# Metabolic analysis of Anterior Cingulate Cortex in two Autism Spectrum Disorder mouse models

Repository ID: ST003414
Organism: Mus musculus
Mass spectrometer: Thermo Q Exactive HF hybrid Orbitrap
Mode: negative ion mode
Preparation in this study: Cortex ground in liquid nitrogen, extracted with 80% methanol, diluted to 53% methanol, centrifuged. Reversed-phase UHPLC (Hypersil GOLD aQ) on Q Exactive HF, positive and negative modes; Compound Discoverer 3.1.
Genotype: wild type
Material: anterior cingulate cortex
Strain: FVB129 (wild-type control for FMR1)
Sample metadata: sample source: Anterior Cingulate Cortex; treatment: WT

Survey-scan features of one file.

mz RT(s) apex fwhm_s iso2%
127.052 74 2.7e6 5 -
308.034 74 2.0e6 5 -
206.011 74 1.7e6 7 -
187.043 75 4.7e7 3 -
236.022 75 5.1e6 4 -
269.089 75 4.2e6 4 -
227.066 75 2.9e6 6 -
118.051 75 2.7e6 5 -
308.100 75 2.3e6 5 -
146.984 75 1.9e6 4 -
216.050 75 1.8e6 4 -
184.060 75 1.5e6 7 -
201.039 76 5.4e7 4 -
217.013 76 1.6e7 5 6
257.076 76 7.5e6 4 -
230.065 76 3.3e6 4 -
251.996 76 2.8e6 4 -
273.050 76 2.3e6 4 -
200.055 76 1.3e6 6 -
156.991 77 1.3e7 5 -
171.028 77 1.2e7 5 -
187.002 77 3.6e6 5 -
214.070 77 1.3e6 5 -
242.077 79 1.3e7 4 -
258.050 79 5.7e6 4 -
298.114 79 2.2e6 4 -
314.088 79 1.8e6 4 -
277.060 79 1.7e6 4 -
293.034 79 1.6e6 4 -
283.114 79 1.9e7 4 1
212.066 79 1.6e7 5 -
299.088 79 1.6e7 4 6
130.063 79 1.4e7 5 -
228.040 79 9.1e6 5 7
281.088 79 4.8e6 4 -
297.062 79 3.8e6 3 -
452.140 79 2.6e6 4 -
468.114 79 2.0e6 4 -
240.050 79 2.0e6 4 -
189.058 79 1.9e6 4 -
479.069 79 1.8e6 4 -
198.050 79 1.7e6 5 -
408.021 79 1.7e6 5 13
310.043 79 1.5e6 5 -
381.092 79 1.3e6 4 -
392.047 79 1.3e6 5 -
463.095 79 1.2e6 4 -
154.063 79 1.2e6 9 -
128.036 80 2.4e7 4 -
114.056 80 5.9e6 4 -
210.039 80 2.9e6 4 -
226.013 80 1.6e6 4 -
196.060 80 1.3e6 5 -
129.020 83 1.4e6 6 -
141.017 84 3.8e7 15 1
156.991 84 2.1e7 12 7
116.072 84 5.1e6 9 -
336.972 84 2.6e6 9 14
320.998 84 2.6e6 9 7
223.021 84 2.2e6 13 -
238.995 84 2.2e6 10 6
418.975 84 2.1e6 8 13
434.949 84 1.9e6 7 23
198.075 84 1.7e6 8 -
352.946 84 1.4e6 8 25
127.002 85 2.8e6 15 -
142.976 85 1.4e6 15 -
513.932 85 1.3e6 10 17
415.955 86 1.3e6 12 -
317.977 87 1.7e6 19 -
333.951 88 1.5e6 17 -
332.954 88 1.2e6 17 -
130.945 90 1.3e6 7 -
115.921 91 6.9e6 15 -
111.020 93 4.4e6 12 -
160.936 94 2.2e6 3 -
160.936 101 5.2e6 7 -
160.936 103 5.1e6 1 -
148.044 103 2.3e6 10 -
160.936 106 5.6e6 4 -
160.936 109 5.3e6 2 -
180.067 115 6.4e6 12 -
238.913 117 1.3e6 56 -
250.973 118 2.1e6 13 -
251.970 118 3.1e6 13 -
136.035 118 1.7e6 13 -
135.032 120 3.1e7 13 -
151.027 120 1.2e7 12 -
160.936 120 5.1e6 6 -
160.936 126 5.2e6 4 -
130.088 128 8.0e6 7 -
243.063 130 3.0e6 14 -
221.959 131 1.2e6 311 -
370.923 133 1.5e6 303 -
236.972 133 6.2e6 492 -
235.974 133 2.7e7 496 -
234.976 133 1.7e7 498 -
130.088 134 6.0e6 3 -
177.969 134 1.5e6 305 -
307.048 138 2.6e6 8 -
130.088 139 2.3e7 7 -
115.921 139 4.9e6 25 -
117.929 139 1.9e6 702 -
116.929 140 1.7e7 91 -
160.936 143 4.1e6 8 -
369.926 148 1.7e6 301 -
160.936 164 3.2e6 7 -
160.936 171 3.1e6 3 -
160.936 178 3.1e6 7 -
160.936 182 3.2e6 4 -
116.929 184 1.4e7 2 -
267.074 193 2.6e7 23 1
160.936 193 3.2e6 1 -
194.906 193 1.8e6 40 -
160.936 195 3.2e6 10 -
115.921 197 2.6e6 39 -
160.936 204 2.9e6 2 -
160.936 206 2.6e6 3 -
282.085 208 1.7e6 22 -
160.936 210 2.5e6 4 -
160.936 213 2.4e6 3 -
160.936 218 2.5e6 6 -
160.936 223 2.3e6 3 -
160.936 225 2.3e6 1 -
160.936 228 2.3e6 3 -
160.936 230 2.2e6 2 -
160.936 232 2.3e6 4 -
160.936 241 3.2e6 32 -
160.936 269 2.4e6 3 -
160.936 273 2.5e6 4 -
116.929 283 1.6e7 25 -
164.072 283 7.4e6 13 -
160.936 285 4.1e6 12 -
115.921 287 2.7e6 57 -
116.929 289 1.5e7 3 -
160.936 289 4.3e6 3 -
116.929 292 1.5e7 60 -
160.936 297 4.2e6 4 -
160.936 300 4.3e6 2 -
160.936 303 4.5e6 2 -
160.936 308 4.7e6 6 -
115.921 311 3.2e6 21 -
160.936 315 5.1e6 6 -
115.921 315 3.5e6 1 -
115.921 317 3.8e6 3 -
160.936 352 6.0e6 45 -
116.929 356 1.4e7 11 -
116.929 367 1.4e7 7 -
160.936 369 6.5e6 63 -
203.083 369 6.0e6 5 -
115.921 369 7.5e6 61 -
116.929 380 1.3e7 3 -
116.929 384 1.2e7 3 -
116.929 389 1.2e7 3 -
116.929 390 1.3e7 8 -
116.929 399 1.2e7 4 -
115.921 400 8.0e6 15 -
116.929 404 1.2e7 2 -
116.929 412 1.2e7 16 -
116.929 423 1.2e7 12 -
160.936 424 5.9e6 19 -
116.929 439 1.2e7 7 -
116.929 469 1.0e7 2 -
160.936 469 5.5e6 11 -
121.030 472 1.3e6 9 -
130.945 473 1.3e6 119 -
160.936 499 5.9e6 33 -
160.936 512 5.9e6 18 -
160.936 534 5.8e6 13 -
160.936 537 6.8e6 4 -
1240.120 537 1.9e6 4 -
1239.369 537 1.8e6 5 -
1239.619 538 2.8e6 4 2
149.061 540 1.0e7 4 -
160.936 540 6.5e6 1 -
160.936 543 6.5e6 18 -
130.945 548 1.8e6 84 -
130.945 570 1.8e6 16 -
116.929 583 1.2e7 49 -
160.936 584 7.5e6 61 -
130.945 586 2.0e6 21 -
130.945 597 1.8e6 5 -
116.929 626 1.1e7 15 -
160.936 626 7.1e6 20 -
130.945 633 2.1e6 39 -
115.921 635 1.8e7 203 -
143.108 648 1.5e6 7 -
116.929 649 1.1e7 15 -
130.945 649 2.1e6 10 -
242.177 650 4.0e6 4 1
130.945 651 2.2e6 4 -
130.945 655 2.1e6 4 -
116.929 660 1.2e7 7 -
143.108 681 3.9e6 4 -
134.895 691 3.0e6 164 -
130.945 691 2.5e6 40 -
353.234 692 3.0e6 4 3
115.921 698 2.1e7 60 -
116.929 698 1.3e7 35 -
130.945 698 2.5e6 8 -
239.068 700 3.2e6 4 -
134.895 702 3.0e6 10 -
116.929 703 1.2e7 6 -
200.859 705 3.5e6 348 -
293.177 715 5.5e6 3 2
236.106 715 2.2e6 4 -
230.939 715 1.3e6 143 -
100.934 716 1.7e6 160 -
160.936 718 9.9e6 87 -
130.945 718 4.1e6 76 -
204.943 718 2.0e6 261 -
374.246 719 3.1e7 4 3
434.267 719 5.1e6 4 4
100.934 719 2.5e6 34 -
116.929 719 1.4e7 166 -
118.925 720 1.6e6 30 -
217.854 723 1.3e6 93 -
216.854 723 5.9e6 100 -
134.895 723 3.5e6 170 -
159.940 723 2.5e6 552 -
445.187 725 7.7e7 5 5
431.172 725 2.0e6 5 6
160.936 727 9.2e6 12 -
157.124 729 3.3e7 4 -
223.029 733 5.8e6 4 -
239.060 733 2.9e6 4 -
217.035 740 3.2e6 19 -
232.047 740 1.6e6 12 -
115.921 741 2.8e7 196 3
218.032 741 6.8e6 19 -
219.028 741 5.6e6 15 -
158.940 741 4.4e6 11 -
132.924 741 2.3e6 9 -
233.044 741 1.3e6 11 -
174.952 742 1.6e6 35 -
160.936 744 8.9e6 10 -
473.219 761 4.3e7 5 6
217.854 761 1.4e6 110 -
160.936 761 9.3e6 16 -
216.854 761 6.4e6 110 -
142.925 761 3.7e6 390 -
263.035 761 2.4e6 205 -
118.925 761 1.6e6 28 -
221.024 761 1.3e6 212 -
179.108 764 2.6e6 8 -
171.140 767 9.9e6 4 -
160.936 767 7.8e6 7 -
235.171 769 4.8e6 5 -
279.197 770 4.4e6 4 2
257.176 772 2.8e6 4 -
160.936 773 7.8e6 7 -
313.239 775 6.5e6 4 2
160.936 780 8.0e6 5 -
262.039 780 3.5e6 199 -
283.192 780 1.2e6 17 -
282.208 781 2.6e6 16 -
277.145 782 1.3e6 3 -
269.213 782 4.5e6 4 1
315.255 784 2.4e6 3 2
160.936 785 7.4e6 1 -
160.936 787 7.5e6 3 -
313.079 790 1.2e6 4 -
160.936 791 7.6e6 4 -
271.228 793 2.2e6 4 -
269.213 794 1.8e6 4 -
315.255 795 3.9e6 3 3
160.936 796 7.7e6 3 -
233.155 796 3.7e6 4 -
261.042 796 2.1e6 199 -
160.936 797 7.6e6 4 -
185.155 797 5.4e6 3 -
293.213 797 1.4e6 4 -
306.046 800 1.7e6 116 -
160.936 801 7.5e6 2 -
269.213 801 2.6e6 4 -
241.182 802 1.6e6 3 -
305.050 802 1.3e6 114 -
317.213 802 2.5e6 3 2
220.027 803 1.6e6 216 -
295.229 804 6.7e6 5 2
243.197 807 1.8e6 3 -
343.229 809 2.0e6 10 -
269.213 810 2.7e6 4 -
271.228 811 1.2e6 4 -
160.936 815 7.3e6 17 -
250.145 815 1.2e7 4 1
319.228 817 2.7e7 4 3
283.229 817 1.3e6 4 -
249.186 818 2.2e6 6 -
271.228 819 1.7e6 4 -
295.229 820 6.6e6 5 2
269.213 820 4.6e6 4 -
199.171 822 8.3e7 4 1
265.148 823 7.6e7 3 4
365.074 823 9.3e6 3 5
294.244 823 1.9e6 6 -
354.266 823 1.6e6 6 -
297.154 823 1.5e7 5 4
243.197 823 2.2e6 4 -
397.079 823 1.9e6 5 -
297.244 824 1.3e7 5 2
356.281 825 3.5e6 6 3
165.041 825 1.2e6 5 -
271.228 827 2.8e6 4 -
257.213 830 1.3e6 4 -
269.213 831 8.5e6 5 -
205.160 834 8.8e6 5 -
317.213 834 2.2e6 4 -
319.229 835 2.7e6 5 -
271.228 837 5.5e6 4 -
225.187 837 5.4e6 8 -
309.175 839 4.9e7 4 -
299.260 839 4.8e6 4 -
409.100 839 3.5e6 5 -
243.197 841 1.3e6 4 -
160.936 842 6.5e6 20 -
311.169 842 9.2e7 5 4
411.095 842 1.1e7 5 5
323.172 842 1.5e6 15 6
297.244 843 1.5e7 4 2
213.187 843 1.2e7 4 -
840.578 843 2.5e6 58 16
327.164 845 1.2e6 6 -
353.201 846 3.7e7 5 3
269.213 846 1.6e7 5 2
453.127 846 2.6e6 5 -
275.202 846 2.3e6 6 -
275.169 846 1.4e6 6 -
295.228 847 6.2e6 5 2
271.228 850 9.5e6 4 -
666.062 850 5.0e6 8 13
397.227 851 2.4e7 5 3
497.154 851 1.7e6 6 22
160.936 852 6.1e6 6 -
385.308 852 5.1e6 6 3
441.254 853 1.3e7 5 4
251.202 853 2.5e6 5 -
223.029 853 1.7e6 6 -
319.195 853 1.5e6 4 -
485.280 854 6.7e6 5 -
299.202 854 1.8e6 5 -
529.306 856 3.9e6 5 -
573.333 857 2.4e6 4 -
239.202 858 7.4e6 5 -
617.359 858 1.4e6 5 -
295.228 859 1.5e7 5 1
160.936 859 5.9e6 20 -
325.185 860 1.3e8 6 4
425.111 860 1.6e7 6 5
411.324 860 3.8e6 6 -
293.180 861 4.9e7 5 4
219.176 861 1.3e7 7 1
393.105 861 3.7e6 5 -
297.244 862 9.0e6 5 -
434.238 862 1.2e6 4 -
227.202 863 1.8e8 5 1
271.228 863 1.9e7 5 1
619.290 863 1.9e7 5 8
325.217 863 4.7e6 5 -
549.402 863 3.4e6 5 11
341.180 863 2.0e6 6 -
568.269 864 6.7e7 6 6
301.218 864 1.8e7 4 2
410.238 864 1.6e7 5 4
685.209 864 2.3e6 6 15
510.163 864 1.6e6 5 -
590.251 864 1.5e6 6 -
684.211 864 1.4e6 6 -
555.274 865 7.7e6 5 6
343.141 865 2.0e6 40 -
552.332 865 1.9e6 6 -
345.211 865 1.4e6 5 -
277.218 865 2.1e7 6 2
544.269 865 2.2e6 6 -
524.279 866 6.8e7 5 5
531.274 866 2.5e6 5 -
399.170 867 7.7e6 13 11
459.192 867 3.9e6 12 10
303.233 867 1.8e6 6 -
500.279 868 2.8e7 6 5
265.218 868 1.6e6 5 -
626.348 869 1.0e7 6 7
476.279 871 1.3e6 5 -
602.348 872 1.1e7 6 6
253.218 873 2.6e8 6 1
297.244 873 2.2e7 5 2
575.418 873 7.1e6 6 12
299.260 873 2.0e6 5 -
335.221 873 1.2e6 5 -
307.228 874 5.4e6 5 -
337.206 875 3.3e7 5 -
439.126 875 1.1e7 5 -
413.186 875 3.8e6 22 10
578.348 875 2.5e6 5 -
323.189 875 1.9e6 44 -
365.200 875 1.9e6 27 -
437.132 875 1.8e6 5 -
339.200 876 1.5e8 6 4
342.266 876 2.0e6 5 -
571.290 877 1.7e7 5 6
